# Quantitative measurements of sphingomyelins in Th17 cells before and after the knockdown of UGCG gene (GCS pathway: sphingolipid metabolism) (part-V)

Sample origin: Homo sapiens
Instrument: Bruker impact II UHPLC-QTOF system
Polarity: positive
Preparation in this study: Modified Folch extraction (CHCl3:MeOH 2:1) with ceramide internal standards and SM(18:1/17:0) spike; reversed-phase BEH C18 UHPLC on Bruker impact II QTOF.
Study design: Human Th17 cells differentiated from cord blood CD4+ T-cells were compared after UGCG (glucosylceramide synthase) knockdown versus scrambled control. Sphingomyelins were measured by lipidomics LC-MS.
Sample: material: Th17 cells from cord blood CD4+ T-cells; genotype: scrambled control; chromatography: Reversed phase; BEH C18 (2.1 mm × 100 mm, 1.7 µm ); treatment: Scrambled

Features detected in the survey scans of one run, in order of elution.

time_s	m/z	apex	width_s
218	568.474	1.4e3	5
218	367.221	1.1e3	5
218	294.238	1.0e3	6
218	318.184	9.1e2	8
219	424.279	5.3e3	4
219	408.305	1.7e3	5
219	670.541	7.8e2	4
219	623.449	4.7e3	5
219	398.246	1.8e3	5
219	670.506	1.4e3	5
219	428.267	1.1e3	5
219	1047.546	1.1e3	4
219	360.290	9.6e2	5
219	619.752	8.6e2	8
219	342.280	7.9e2	5
220	325.319	5.8e3	5
220	601.436	4.4e3	5
220	445.117	2.2e3	4
220	273.006	1.5e3	234
220	382.272	1.4e3	5
220	504.303	1.3e3	4
220	417.333	1.3e3	7
220	689.518	8.7e2	5
220	436.365	7.5e2	9
220	626.480	1.4e3	5
220	464.310	8.1e2	4
220	413.321	8.0e2	13
221	519.446	2.8e3	5
221	535.419	1.8e3	3
221	651.440	1.5e3	8
221	620.087	8.1e2	7
221	497.464	4.1e3	4
221	723.497	1.5e3	4
221	353.188	9.7e2	4
221	680.410	8.8e2	7
222	579.423	5.0e3	4
222	331.281	3.3e3	4
222	313.271	3.2e3	5
222	371.237	1.6e3	8
222	666.467	1.2e3	14
222	582.454	1.9e3	4
222	406.249	1.6e3	4
222	606.464	9.3e2	6
222	605.076	9.1e2	9
222	385.268	8.7e2	6
222	706.517	8.2e2	9
223	364.339	5.9e3	5
223	557.410	4.7e3	5
223	270.277	2.8e3	5
223	401.206	2.5e3	7
223	369.295	1.4e3	5
223	460.411	9.6e2	13
223	590.404	1.0e3	4
223	566.378	9.6e2	4
224	524.449	9.9e2	7
224	387.212	9.8e2	30
224	535.397	3.6e3	5
224	447.156	3.3e3	5
224	379.278	2.6e3	5
224	538.427	2.5e3	4
224	357.297	1.6e3	5
224	575.726	1.1e3	6
224	642.511	9.4e2	5
225	424.279	5.6e3	5
225	395.253	5.2e3	5
225	325.268	4.3e3	5
225	513.383	2.9e3	5
225	341.242	2.2e3	5
225	748.509	9.6e2	8
225	237.146	8.6e2	4
225	855.073	8.1e2	5
225	561.050	1.0e3	5
225	598.485	9.5e2	8
225	536.399	9.4e2	7
226	320.313	1.3e3	4
226	832.560	1.0e3	9
226	342.245	8.5e2	5
226	664.451	4.0e3	6
226	494.402	2.4e3	5
226	491.873	1.6e3	4
226	281.243	1.5e3	6
226	927.495	1.1e3	4
226	854.574	1.0e3	8
226	520.469	9.4e2	13
226	635.486	8.7e2	6
227	370.254	2.3e3	8
227	474.309	1.1e3	2
227	708.478	1.1e3	5
227	534.246	2.1e3	4
227	546.375	1.1e3	7
227	481.288	9.9e2	9
227	349.273	7.8e2	6
227	512.266	7.6e2	5
228	594.408	3.0e3	4
228	491.371	2.3e3	5
228	382.271	2.0e3	5
228	469.357	1.9e3	4
228	810.548	1.7e3	7
228	789.035	1.7e3	7
228	510.433	1.4e3	9
228	920.681	1.1e3	6
228	429.085	8.2e2	5
228	451.218	7.9e2	4
228	398.245	2.6e3	4
228	450.375	2.1e3	5
228	406.241	1.6e3	4
228	518.272	1.2e3	5
228	433.349	9.7e2	4
229	317.112	2.3e3	39
229	554.459	1.1e3	10
229	383.274	9.2e2	4
229	422.212	9.0e2	5
229	363.249	2.2e3	6
229	379.222	1.9e3	5
229	510.389	1.8e3	5
229	788.533	1.7e3	7
230	766.521	2.6e3	8
230	458.469	1.6e3	4
230	876.655	1.4e3	4
230	447.344	1.1e3	5
230	703.534	5.0e3	6
230	620.425	2.3e3	9
230	411.305	1.6e3	6
230	406.351	1.2e3	5
230	389.323	1.1e3	4
231	466.326	2.8e3	4
231	744.507	2.3e3	7
231	636.445	7.7e2	6
231	442.274	4.3e3	5
231	420.293	2.8e3	5
231	832.631	1.7e3	5
231	532.376	1.1e3	8
231	554.388	9.2e2	4
231	664.505	9.1e2	6
231	621.768	8.4e2	4
232	371.099	4.0e3	5
232	326.206	2.4e3	38
232	649.120	2.3e3	4
232	700.448	1.6e3	6
232	422.381	1.3e3	8
232	445.117	1.3e3	5
232	355.067	1.0e3	6
232	223.061	1.0e3	4
232	581.284	7.9e2	4
232	374.306	2.6e3	5
232	396.288	2.4e3	5
232	716.422	2.0e3	5
232	332.160	9.9e2	18
232	405.354	9.5e2	8
232	607.092	9.0e2	5
232	446.117	7.8e2	4
233	722.494	5.2e3	7
233	395.253	3.9e3	5
233	788.605	2.4e3	4
233	379.279	2.0e3	5
233	722.996	1.9e3	6
233	356.295	1.6e3	5
233	429.294	1.5e3	4
233	367.278	1.5e3	5
233	592.415	1.4e3	4
233	466.407	1.2e3	9
233	332.137	7.5e2	49
233	372.253	4.5e3	11
233	412.261	4.3e3	5
233	213.182	3.9e3	4
233	374.323	2.0e3	4
233	413.321	2.0e3	4
233	393.183	1.9e3	10
233	383.252	1.2e3	5
233	345.297	8.4e2	6
234	357.297	3.0e3	5
234	372.345	1.0e3	5
234	419.218	7.6e2	4
234	361.328	3.4e3	9
234	744.579	2.8e3	5
234	577.741	1.3e3	5
234	315.287	1.3e3	5
234	453.519	9.2e2	5
234	500.296	9.1e2	5
234	381.239	8.4e2	6
234	378.354	7.9e2	8
235	468.342	1.6e3	4
235	563.066	1.4e3	5
235	625.584	1.3e3	5
235	415.222	1.3e3	6
235	373.257	1.1e3	10
235	484.321	1.0e3	4
235	383.310	9.1e2	10
235	377.266	7.7e2	5
235	691.487	3.1e3	5
235	675.512	2.6e3	4
235	700.481	2.3e3	7
235	647.565	1.6e3	5
235	568.475	1.5e3	6
235	835.582	1.1e3	6
235	693.527	1.1e3	5
235	289.254	8.6e2	8
235	663.539	8.1e2	4
236	452.516	2.2e3	5
236	379.315	2.1e3	4
